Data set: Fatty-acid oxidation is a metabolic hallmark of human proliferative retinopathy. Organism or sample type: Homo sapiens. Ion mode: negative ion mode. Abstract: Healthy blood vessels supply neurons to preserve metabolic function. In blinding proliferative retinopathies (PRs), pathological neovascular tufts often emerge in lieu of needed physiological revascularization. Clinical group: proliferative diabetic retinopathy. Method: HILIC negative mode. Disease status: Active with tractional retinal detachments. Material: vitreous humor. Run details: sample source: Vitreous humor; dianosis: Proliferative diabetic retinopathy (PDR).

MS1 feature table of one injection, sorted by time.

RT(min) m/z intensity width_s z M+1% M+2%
9.21 212.065 2.9e5 25 - - -
9.22 234.976 1.7e5 38 - - -
9.22 89.024 1.5e6 3 - - -
9.23 155.947 9.0e5 67 - - -
9.23 177.040 6.6e5 12 - - -
9.23 173.962 1.6e5 3 - - -
9.24 119.017 3.7e5 18 - - -
9.25 76.970 1.8e6 2 - - -
9.25 294.943 1.7e5 24 - - -
9.25 173.962 1.6e5 4 - - -
9.26 116.929 8.4e5 3 - - -
9.26 173.009 1.0e6 3 - - -
9.27 76.970 2.0e6 2 - - -
9.27 89.024 1.5e6 4 - - -
9.27 235.046 1.7e5 6 - - -
9.28 116.929 7.8e5 4 - - -
9.28 108.996 6.7e5 1 - - -
9.29 105.019 5.3e5 1 - - -
9.30 177.040 6.7e5 13 - - -
9.30 312.987 1.8e5 51 1 13 -
9.32 156.944 6.1e5 100 - - -
9.32 105.019 5.9e5 3 - - -
9.32 175.954 2.2e5 52 - - -
9.32 293.945 2.2e5 45 1 28 -
9.32 108.996 6.3e5 9 - - -
9.32 78.959 9.5e5 5 - - -
9.33 95.980 5.5e5 11 - - -
9.34 76.970 2.0e6 1 - - -
9.34 410.084 1.8e5 6 - - -
9.34 174.962 7.9e5 100 - - -
9.34 371.869 1.6e5 21 - - -
9.35 142.020 2.4e5 2 - - -
9.35 293.891 4.0e5 38 - - -
9.36 172.951 3.8e5 5 - - -
9.38 89.024 1.5e6 2 - - -
9.38 401.078 1.3e6 12 1 25 -
9.39 78.959 8.3e5 23 - - -
9.39 142.020 2.5e5 3 - - -
9.39 234.929 1.9e5 38 - - -
9.39 292.946 1.3e6 51 - - -
9.39 172.951 3.9e5 7 - - -
9.39 294.889 3.0e5 30 - - -
9.40 76.970 2.0e6 8 - - -
9.40 95.980 5.5e5 4 - - -
9.41 105.019 5.7e5 4 - - -
9.42 312.899 2.4e5 36 - - -
9.43 89.024 1.5e6 3 - - -
9.44 233.924 1.4e6 50 - - -
9.45 111.009 1.1e6 1 - - -
9.45 116.929 5.8e5 4 - - -
9.45 105.019 5.5e5 4 - - -
9.45 313.931 2.0e5 59 - - -
9.45 310.902 1.6e6 40 - - -
9.45 234.922 9.7e5 45 - - -
9.45 370.869 5.0e5 33 - - -
9.45 345.014 1.9e5 39 - - -
9.45 310.036 1.8e5 12 - - -
9.46 172.966 4.1e5 86 - - -
9.46 212.067 2.1e5 3 - - -
9.47 311.902 3.6e5 35 1 14 -
9.47 172.952 3.2e5 1 - - -
9.47 212.066 3.0e5 20 - - -
9.47 89.024 1.6e6 13 1 5 -
9.47 108.996 6.2e5 3 - - -
9.47 172.951 3.9e5 3 - - -
9.48 125.024 3.1e5 2 - - -
9.48 85.029 1.0e6 1 - - -
9.48 132.996 1.9e5 53 - - -
9.49 175.025 2.8e5 4 - - -
9.49 125.024 4.0e5 3 - - -
9.50 142.020 3.1e5 4 - - -
9.50 191.007 8.8e5 1 - - -
9.50 111.012 2.3e5 4 - - -
9.50 101.024 1.7e5 6 - - -
9.54 111.005 4.0e5 3 - - -
9.54 130.999 8.3e5 13 - - -
9.54 130.023 5.0e5 11 - - -
9.54 191.105 4.5e5 13 - - -
9.54 132.996 1.9e5 2 - - -
9.55 293.997 1.9e5 3 - - -
9.55 372.971 1.7e5 2 - - -
9.55 468.286 1.9e5 2 - - -
9.56 113.013 3.6e5 13 - - -
9.57 201.026 7.7e5 412 - - -
9.57 294.994 6.9e5 9 - - -
9.57 288.988 4.7e5 8 - - -
9.57 250.987 2.9e5 6 - - -
9.58 101.024 2.7e5 6 - - -
9.58 214.080 1.6e5 5 - - -
9.58 116.072 1.9e5 4 - - -
9.59 218.006 2.5e5 3 - - -
9.59 364.239 1.6e5 3 - - -
9.59 213.002 7.3e5 9 - - -
9.59 273.010 3.7e5 9 - - -
9.59 184.977 2.2e5 4 - - -
9.60 168.999 3.1e5 7 - - -
9.60 111.011 7.0e5 5 - - -
9.61 192.020 5.9e5 3 - - -
9.61 88.012 3.8e5 8 - - -
9.61 96.970 1.7e6 6 - - -
9.61 174.013 8.2e5 13 - - -
9.61 111.005 3.9e5 4 - - -
9.61 236.992 2.1e5 6 - - -
9.61 103.040 1.9e5 4 - - -
9.62 214.082 1.9e5 3 - - -
9.62 405.029 1.6e5 5 - - -
9.63 191.032 1.4e6 12 - - -
9.64 154.999 7.3e5 13 - - -
9.65 190.935 5.1e5 12 - - -
9.65 174.993 2.7e5 7 - - -
9.65 512.331 2.6e5 2 - - -
9.67 205.036 3.2e5 9 - - -
9.67 99.006 1.9e5 2 - - -
9.68 157.123 2.5e5 84 - - -
9.68 339.076 4.6e5 5 - - -
9.70 89.024 1.5e6 1 - - -
9.70 96.970 1.7e6 3 - - -
9.70 76.970 1.5e6 7 - - -
9.71 156.944 3.5e5 3 - - -
9.72 89.024 1.4e6 2 - - -
9.72 512.331 2.3e5 48 - - -
9.73 172.950 3.2e5 3 - - -
9.74 155.947 6.5e5 4 - - -
9.75 117.019 6.0e5 9 - - -
9.76 89.024 1.5e6 2 1 3 -
9.76 108.996 5.3e5 20 - - -
9.76 212.067 1.6e5 3 - - -
9.77 172.950 3.7e5 3 - - -
9.78 76.970 2.0e6 10 - - -
9.79 187.973 1.6e5 10 - - -
9.79 105.019 4.5e5 14 - - -
9.79 168.963 1.9e5 6 - - -
9.80 89.024 1.6e6 3 - - -
9.81 121.030 2.2e5 26 - - -
9.81 119.017 3.0e5 43 - - -
9.81 96.976 2.7e5 90 - - -
9.82 96.970 1.4e6 4 - - -
9.82 172.950 4.9e5 5 - - -
9.82 212.065 3.7e5 21 - - -
9.83 191.013 6.4e5 4 - - -
9.84 165.019 2.4e5 48 - - -
9.84 95.980 5.2e5 55 - - -
9.84 214.082 1.6e5 6 - - -
9.85 156.944 5.6e5 11 - - -
9.85 212.083 2.7e5 6 - - -
9.85 172.950 4.4e5 9 - - -
9.85 187.025 3.3e5 5 - - -
9.85 143.035 2.8e5 5 - - -
9.87 130.023 1.1e6 2 - - -
9.88 89.024 1.4e6 4 - - -
9.88 86.033 4.9e5 6 1 7 -
9.88 96.970 1.3e6 3 - - -
9.88 212.086 2.4e5 133 - - -
9.88 116.072 1.8e5 8 - - -
9.88 191.006 1.6e5 1 - - -
9.89 174.013 1.6e6 6 1 20 -
9.91 89.024 1.6e6 3 - - -
9.91 87.009 6.8e5 15 - - -
9.91 191.032 1.6e5 3 - - -
9.92 129.025 1.7e5 3 - - -
9.92 196.976 3.1e5 5 - - -
9.92 76.970 1.6e6 3 - - -
9.93 96.970 1.2e6 2 - - -
9.93 115.004 3.5e5 48 - - -
9.93 254.961 2.4e5 150 - - -
9.94 191.012 2.9e5 5 - - -
9.95 89.024 1.5e6 4 - - -
9.96 142.020 1.8e5 2 - - -
9.97 266.046 2.4e5 9 - - -
9.98 212.065 2.7e5 12 - - -
9.98 311.039 4.6e5 11 - - -
9.98 172.951 4.1e5 6 - - -
9.98 315.069 3.2e5 10 - - -
10.00 129.019 1.9e6 3 - - -
10.00 191.011 2.5e5 7 - - -
10.00 246.940 2.1e5 45 - - -
10.01 76.970 1.9e6 6 - - -
10.01 186.974 1.2e6 57 - - -
10.01 142.020 1.9e5 5 - - -
10.01 172.951 3.9e5 6 - - -
10.01 196.994 2.9e5 98 - - -
10.01 272.883 1.7e5 101 - - -
10.02 89.024 1.4e6 3 - - -
10.03 191.013 2.2e5 7 - - -
10.03 195.051 1.8e5 60 - - -
10.05 191.029 1.6e5 2 - - -
10.07 89.024 1.6e6 2 - - -
10.10 89.024 1.7e6 1 - - -
10.11 89.024 1.6e6 2 - - -
10.11 172.951 4.0e5 10 - - -
10.11 191.028 1.7e5 6 - - -
10.12 89.024 1.8e6 2 1 4 -
10.13 255.233 1.7e5 38 - - -
10.14 172.951 4.3e5 8 - - -
10.14 212.065 2.2e5 5 - - -
10.14 313.042 1.6e5 65 - - -
10.15 76.970 1.6e6 2 - - -
10.15 96.970 1.0e6 4 - - -
10.16 194.906 8.0e5 118 - - -
10.17 177.047 1.6e5 30 - - -
10.18 172.964 4.4e5 4 1 7 -
10.18 155.947 9.6e5 101 - - -
10.20 108.996 3.0e5 33 - - -
10.21 76.970 1.6e6 2 - - -
10.21 142.020 2.4e5 6 - - -
10.21 96.970 9.4e5 4 - - -
10.22 193.036 1.7e5 74 - - -
10.22 111.009 1.8e6 2 - - -
10.22 89.024 1.6e6 3 - - -
10.24 76.970 1.5e6 1 - - -
10.24 212.065 2.0e5 9 - - -
10.27 111.009 1.8e6 1 - - -
10.27 89.024 1.6e6 3 1 5 -
10.28 172.951 4.8e5 11 - - -
10.28 212.065 2.2e5 14 - - -
10.28 111.009 1.6e6 1 - - -
10.30 253.075 1.6e5 31 - - -
10.31 173.009 9.5e5 1 - - -
10.32 89.024 1.7e6 3 - - -
10.32 142.020 1.8e5 3 - - -
10.33 172.951 4.7e5 4 - - -
10.34 111.009 1.6e6 14 - - -
10.34 89.024 1.5e6 1 - - -
10.35 173.009 9.8e5 7 - - -
10.35 291.021 2.0e5 95 - - -
10.35 194.053 1.8e5 81 - - -
10.38 89.024 1.4e6 2 - - -
10.38 105.019 4.0e5 15 - - -
10.39 76.970 1.8e6 3 - - -
10.39 116.929 4.6e5 72 - - -
10.39 89.024 1.5e6 1 - - -
10.40 172.952 4.1e5 2 - - -
10.41 119.017 2.6e5 65 - - -
10.41 172.951 4.5e5 9 - - -
10.42 142.020 2.1e5 11 - - -
10.43 173.961 1.7e5 10 - - -
10.44 89.024 1.6e6 4 - - -
10.45 76.970 1.7e6 3 - - -
10.45 173.009 7.7e5 1 - - -
10.48 173.009 7.2e5 13 - - -
10.48 212.065 2.1e5 10 - - -
10.49 172.951 4.3e5 7 - - -
10.51 89.024 1.5e6 3 - - -
10.52 76.970 1.7e6 3 - - -
10.54 89.024 1.6e6 2 - - -
10.55 111.009 8.4e5 1 - - -
10.55 328.047 8.3e5 7 - - -
10.55 172.951 4.3e5 7 - - -
10.55 212.066 2.0e5 13 - - -
10.57 329.050 1.6e5 6 1 11 -
10.57 76.970 1.7e6 3 - - -
10.57 96.970 7.8e5 3 - - -
10.57 172.951 4.6e5 10 - - -
10.58 88.988 1.9e5 6 - - -
10.59 89.024 1.5e6 2 - - -
10.60 89.024 1.3e6 2 - - -
10.61 96.970 6.9e5 4 - - -
10.62 142.020 1.5e5 7 - - -
10.62 172.951 5.2e5 11 - - -
10.66 111.009 7.3e5 3 - - -
10.67 175.954 2.5e5 291 - - -
10.67 344.050 6.8e5 7 - - -
10.68 111.009 7.3e5 3 - - -
10.68 89.024 1.3e6 3 - - -
10.69 96.970 6.6e5 3 - - -
10.69 172.952 3.7e5 3 - - -
10.71 76.970 1.7e6 3 - - -
10.71 173.009 6.2e5 37 - - -
10.71 105.019 3.4e5 37 - - -
10.71 212.065 2.3e5 29 - - -
10.74 136.991 3.9e5 85 - - -
10.75 89.024 1.5e6 5 - - -
10.75 111.009 6.7e5 6 - - -
10.75 328.047 6.2e5 7 1 18 -
10.75 172.951 4.2e5 3 - - -
10.75 96.970 6.7e5 5 - - -
10.79 89.024 1.4e6 7 - - -
10.80 172.951 4.3e5 9 - - -
10.80 172.951 4.2e5 4 - - -
10.80 214.969 2.5e5 164 - - -
10.81 76.970 1.6e6 4 - - -
10.82 96.970 6.4e5 3 - - -
10.82 173.962 1.8e5 18 - - -
10.84 111.009 6.0e5 23 - - -
10.84 172.951 4.8e5 11 - - -
10.87 96.970 5.8e5 11 - - -
10.90 76.970 1.6e6 2 - - -
10.91 89.024 1.4e6 2 - - -
10.91 156.944 6.4e5 77 - - -
10.93 320.063 4.2e5 6 - - -
10.94 89.024 1.4e6 2 - - -
10.95 302.052 2.5e5 5 - - -
10.97 294.943 2.7e5 235 - - -
10.98 76.970 1.6e6 2 - - -
11.00 172.951 4.6e5 14 - - -
11.02 212.065 1.8e5 17 - - -
11.03 89.024 1.3e6 1 - - -
11.04 116.929 4.1e5 10 - - -
11.04 234.976 2.2e5 120 - - -
11.05 89.024 1.5e6 1 - - -
11.07 96.970 5.4e5 8 - - -
11.07 172.952 4.2e5 8 - - -
11.07 173.961 1.8e5 13 - - -
11.09 116.929 4.4e5 44 - - -
11.09 136.991 3.3e5 5 - - -
11.11 89.024 1.3e6 1 - - -
11.13 233.978 3.0e5 286 - - -
11.14 89.024 1.3e6 2 - - -
11.17 89.024 1.3e6 2 - - -
11.17 172.950 4.7e5 13 - - -
11.18 172.952 4.4e5 4 - - -
11.18 212.066 1.7e5 11 - - -
11.19 293.945 3.6e5 244 - - -
11.20 76.970 1.4e6 2 - - -
11.21 121.030 1.8e5 6 - - -
11.21 89.024 1.4e6 2 1 5 -
11.22 76.970 1.6e6 3 - - -
11.22 136.991 3.8e5 33 - - -
11.24 76.970 1.3e6 2 - - -
11.25 89.024 1.3e6 1 - - -
11.26 212.065 1.7e5 16 - - -
11.32 89.024 1.4e6 1 - - -
11.32 172.968 2.1e5 75 - - -
11.32 76.970 1.6e6 4 - - -
11.32 95.980 4.8e5 49 - - -
11.32 121.030 1.6e5 3 - - -
11.33 96.970 4.5e5 8 - - -
11.33 258.921 1.6e5 69 - - -
11.36 172.951 4.2e5 11 - - -
11.36 76.970 1.7e6 4 - - -
11.36 120.022 2.0e5 50 - - -
11.36 235.921 1.9e5 207 - - -
11.37 89.024 1.3e6 1 - - -
11.39 89.024 1.2e6 2 - - -
11.39 247.041 3.3e5 156 - - -
11.41 212.066 1.5e5 2 - - -
11.42 89.024 1.3e6 3 - - -
11.42 76.970 1.5e6 2 - - -
11.43 172.952 3.6e5 3 - - -
11.43 95.980 4.7e5 13 - - -
11.43 161.046 2.0e5 2 - - -
11.45 210.932 2.0e5 129 - - -
11.46 76.970 1.5e6 1 - - -
11.47 89.024 1.2e6 1 - - -
11.47 172.950 4.2e5 7 - - -
11.47 212.065 1.6e5 10 - - -
11.48 234.922 1.6e6 251 - - -
11.48 76.970 1.5e6 2 - - -
11.48 155.947 8.2e5 6 - - -
11.50 172.951 3.7e5 5 - - -
11.51 76.970 1.5e6 2 - - -
11.54 89.024 1.2e6 2 - - -
11.54 172.951 3.6e5 8 - - -
11.55 89.024 1.3e6 3 - - -
11.58 76.970 1.6e6 2 - - -
11.60 155.947 8.4e5 5 - - -
11.60 89.024 1.3e6 4 - - -
11.62 172.951 4.2e5 11 - - -
11.62 212.065 1.7e5 15 - - -
11.62 212.066 1.6e5 2 - - -
11.63 76.970 1.6e6 1 - - -
11.64 172.950 4.3e5 7 - - -
11.67 208.935 4.9e5 225 - - -
11.69 76.970 1.6e6 6 - - -
11.69 155.947 8.5e5 31 - - -
11.70 89.024 1.2e6 2 - - -
11.70 136.991 3.3e5 2 - - -
11.74 136.991 3.5e5 11 - - -
11.74 89.024 1.2e6 3 - - -
11.77 286.912 2.9e5 190 - - -
11.78 172.950 3.4e5 4 - - -
11.84 165.051 5.1e5 9 - - -
11.84 209.041 9.7e5 11 2 24 -
11.85 419.089 1.9e6 11 - - -
11.85 187.046 6.5e5 10 - - -
11.86 89.024 1.2e6 8 - - -
11.87 420.092 4.7e5 11 - - -
11.87 172.951 3.3e5 8 - - -
11.88 173.961 1.6e5 42 - - -
11.90 76.970 1.6e6 3 - - -
11.90 187.548 1.7e5 11 - - -
11.90 353.858 1.6e5 70 - - -
11.91 172.952 3.8e5 1 - - -
11.91 136.991 3.6e5 9 - - -
11.91 365.556 1.7e5 10 - - -
11.95 172.950 4.0e5 9 - - -
11.96 76.970 1.5e6 3 - - -
11.98 76.970 1.6e6 1 - - -
11.98 172.952 4.4e5 6 - - -
11.98 89.024 1.2e6 2 - - -
11.98 161.046 1.9e5 3 - - -
12.00 76.970 1.5e6 2 - - -
12.04 89.024 1.1e6 2 1 5 -
12.04 172.950 3.4e5 4 - - -
12.06 76.970 1.5e6 3 - - -
12.09 173.961 1.6e5 58 - - -
12.09 89.024 1.2e6 2 - - -
12.09 172.951 4.1e5 4 - - -
12.09 172.968 1.9e5 38 - - -
12.09 212.064 1.7e5 17 - - -
